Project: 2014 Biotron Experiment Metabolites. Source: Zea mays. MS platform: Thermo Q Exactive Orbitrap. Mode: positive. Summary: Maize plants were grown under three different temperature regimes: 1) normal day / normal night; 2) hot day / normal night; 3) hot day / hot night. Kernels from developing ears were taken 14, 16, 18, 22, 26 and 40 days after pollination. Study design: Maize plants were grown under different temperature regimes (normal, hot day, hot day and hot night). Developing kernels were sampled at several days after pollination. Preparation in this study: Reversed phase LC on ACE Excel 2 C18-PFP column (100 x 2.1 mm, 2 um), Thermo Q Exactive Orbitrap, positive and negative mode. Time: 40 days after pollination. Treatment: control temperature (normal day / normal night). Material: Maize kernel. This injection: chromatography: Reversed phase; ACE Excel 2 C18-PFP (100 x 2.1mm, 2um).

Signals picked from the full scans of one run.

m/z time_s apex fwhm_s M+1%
135.1123 1039 1.2e5 9 -
103.0297 1039 7.6e4 5 -
161.1379 1040 1.2e5 8 -
86.0375 1041 9.2e4 4 -
123.0436 1041 2.3e5 6 -
94.0779 1042 1.4e5 9 -
111.0752 1042 6.8e4 3 -
135.0966 1043 2.8e5 3 -
137.0861 1043 2.4e5 15 -
123.0947 1043 1.1e5 3 -
80.0332 1045 1.0e5 14 -
135.1210 1045 4.0e5 4 8
137.0860 1045 2.4e5 1 -
95.0502 1045 2.3e5 10 -
135.1127 1045 1.7e5 3 -
121.0532 1045 1.3e5 6 -
133.0533 1045 7.2e4 7 -
121.0532 1047 1.4e5 3 -
135.0368 1050 3.3e5 4 10
